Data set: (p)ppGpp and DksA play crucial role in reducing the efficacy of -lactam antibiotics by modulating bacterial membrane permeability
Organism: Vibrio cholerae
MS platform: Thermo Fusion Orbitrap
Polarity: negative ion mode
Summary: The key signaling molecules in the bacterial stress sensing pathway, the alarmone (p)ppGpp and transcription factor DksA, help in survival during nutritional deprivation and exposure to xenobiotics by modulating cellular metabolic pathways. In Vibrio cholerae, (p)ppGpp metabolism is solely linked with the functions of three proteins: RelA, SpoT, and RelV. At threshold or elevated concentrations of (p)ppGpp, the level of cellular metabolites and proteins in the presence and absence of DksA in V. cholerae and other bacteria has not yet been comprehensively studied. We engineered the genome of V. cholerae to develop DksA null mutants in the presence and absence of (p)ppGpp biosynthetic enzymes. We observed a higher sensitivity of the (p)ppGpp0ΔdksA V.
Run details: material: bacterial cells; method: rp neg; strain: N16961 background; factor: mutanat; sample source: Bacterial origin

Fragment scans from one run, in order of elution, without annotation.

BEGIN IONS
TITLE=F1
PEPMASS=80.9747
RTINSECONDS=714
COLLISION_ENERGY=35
75.504 100
73.602 98
69.470 97
60.468 93
61.859 92
52.838 85
61.354 82
53.287 80
END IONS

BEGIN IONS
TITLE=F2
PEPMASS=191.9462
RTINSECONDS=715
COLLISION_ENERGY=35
61.988 100
163.951 7
160.841 2
61.049 2
66.097 2
93.111 2
130.012 1
END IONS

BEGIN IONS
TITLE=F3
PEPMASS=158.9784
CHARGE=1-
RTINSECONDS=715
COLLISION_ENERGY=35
102.988 100
130.983 69
68.995 14
86.993 9
112.985 8
92.974 4
66.956 4
73.875 4
156.107 4
62.033 3
END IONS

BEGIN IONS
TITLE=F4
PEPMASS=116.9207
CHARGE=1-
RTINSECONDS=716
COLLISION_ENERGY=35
99.925 100
100.925 6
73.029 2
53.009 2
END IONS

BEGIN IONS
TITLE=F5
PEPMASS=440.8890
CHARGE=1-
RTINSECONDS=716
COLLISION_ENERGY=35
174.956 100
304.914 58
146.961 42
311.168 15
316.983 5
266.986 2
121.904 2
158.977 2
84.038 2
369.867 2
248.924 2
305.224 2
51.049 2
50.010 2
END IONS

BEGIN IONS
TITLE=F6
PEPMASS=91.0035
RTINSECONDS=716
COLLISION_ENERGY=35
56.347 100
64.363 96
53.085 93
56.904 92
69.112 91
71.043 89
50.171 82
63.333 79
END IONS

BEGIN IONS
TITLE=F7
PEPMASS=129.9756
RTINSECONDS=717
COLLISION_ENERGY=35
61.988 100
100.933 2
87.954 1
END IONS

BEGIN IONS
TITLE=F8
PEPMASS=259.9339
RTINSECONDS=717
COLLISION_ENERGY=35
61.988 100
191.946 37
163.951 13
118.966 4
228.735 3
154.992 3
179.221 3
253.781 3
END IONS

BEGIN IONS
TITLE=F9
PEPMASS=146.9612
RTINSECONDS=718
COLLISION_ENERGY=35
61.988 100
END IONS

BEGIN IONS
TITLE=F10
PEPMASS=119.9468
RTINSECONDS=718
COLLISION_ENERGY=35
61.988 100
55.094 3
57.453 3
88.857 3
68.875 3
80.050 3
62.688 3
87.547 3
54.341 3
END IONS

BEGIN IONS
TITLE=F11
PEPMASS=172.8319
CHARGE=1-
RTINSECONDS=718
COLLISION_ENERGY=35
172.830 100
128.878 11
149.997 10
150.020 5
150.004 4
112.080 4
64.086 4
END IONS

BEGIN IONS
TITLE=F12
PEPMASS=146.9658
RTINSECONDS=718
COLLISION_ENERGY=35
61.988 100
END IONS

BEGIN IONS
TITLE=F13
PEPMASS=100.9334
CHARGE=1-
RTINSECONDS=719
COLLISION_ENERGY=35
69.474 100
55.077 88
83.230 88
55.763 86
50.141 81
END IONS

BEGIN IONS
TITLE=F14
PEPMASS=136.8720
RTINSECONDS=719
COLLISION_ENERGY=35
93.034 100
76.315 66
100.701 64
59.781 61
60.124 60
127.660 59
50.176 58
81.569 57
66.059 56
66.552 54
END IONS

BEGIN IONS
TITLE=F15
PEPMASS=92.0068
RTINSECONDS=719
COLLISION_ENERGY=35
55.844 100
64.770 98
60.451 94
60.741 90
62.722 84
88.592 83
END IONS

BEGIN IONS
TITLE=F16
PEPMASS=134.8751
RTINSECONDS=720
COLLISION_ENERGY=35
89.024 100
70.926 71
62.091 58
END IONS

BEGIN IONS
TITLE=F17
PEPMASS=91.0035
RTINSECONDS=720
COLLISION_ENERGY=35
56.772 100
62.225 93
50.159 88
65.195 75
END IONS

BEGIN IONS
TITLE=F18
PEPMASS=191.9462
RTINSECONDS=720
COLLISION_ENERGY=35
61.988 100
163.951 4
55.048 2
58.014 2
171.865 2
62.961 2
END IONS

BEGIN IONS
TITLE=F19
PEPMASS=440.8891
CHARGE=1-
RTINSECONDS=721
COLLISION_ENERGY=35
174.956 100
304.914 60
146.961 45
311.168 11
191.946 4
61.988 4
118.966 3
266.986 3
175.115 3
288.938 3
227.836 3
60.891 2
END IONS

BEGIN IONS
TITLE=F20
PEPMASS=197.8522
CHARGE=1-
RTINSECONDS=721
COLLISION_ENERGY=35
61.988 100
129.975 3
103.976 3
106.128 2
82.118 2
END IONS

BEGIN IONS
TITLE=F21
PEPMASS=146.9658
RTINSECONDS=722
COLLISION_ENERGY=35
61.988 100
END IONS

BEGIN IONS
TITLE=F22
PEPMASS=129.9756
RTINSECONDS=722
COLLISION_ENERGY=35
61.988 100
END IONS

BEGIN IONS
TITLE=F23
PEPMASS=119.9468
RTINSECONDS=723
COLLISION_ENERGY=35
61.988 100
104.788 4
60.759 3
79.836 3
98.583 3
59.191 3
55.094 3
END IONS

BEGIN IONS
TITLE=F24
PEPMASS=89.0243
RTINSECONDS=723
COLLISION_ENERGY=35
89.024 100
71.806 25
75.557 22
67.565 20
52.327 19
57.493 19
77.350 18
END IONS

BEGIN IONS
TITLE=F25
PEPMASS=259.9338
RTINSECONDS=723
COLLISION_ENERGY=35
61.988 100
191.946 46
163.951 13
146.961 7
165.830 4
133.174 3
129.020 3
129.826 3
END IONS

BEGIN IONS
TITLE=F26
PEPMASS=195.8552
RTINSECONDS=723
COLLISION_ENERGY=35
61.988 100
130.992 16
86.167 6
162.645 6
102.693 5
64.305 5
63.585 5
50.735 4
END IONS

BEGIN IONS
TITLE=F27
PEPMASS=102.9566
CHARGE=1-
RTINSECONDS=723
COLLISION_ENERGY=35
76.665 100
69.251 99
74.961 97
92.229 94
84.935 92
63.699 92
64.221 91
75.428 90
97.523 89
81.693 88
78.843 86
70.391 80
END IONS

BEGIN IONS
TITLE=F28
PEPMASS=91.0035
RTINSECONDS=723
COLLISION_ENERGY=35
87.438 100
67.135 96
56.595 95
56.775 93
62.728 81
76.519 79
END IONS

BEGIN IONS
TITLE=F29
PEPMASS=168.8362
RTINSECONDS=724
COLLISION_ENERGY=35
168.836 100
157.090 9
50.010 9
116.003 8
79.065 8
82.954 8
57.038 7
END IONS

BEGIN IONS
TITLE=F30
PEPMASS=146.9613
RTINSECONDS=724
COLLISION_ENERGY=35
61.988 100
END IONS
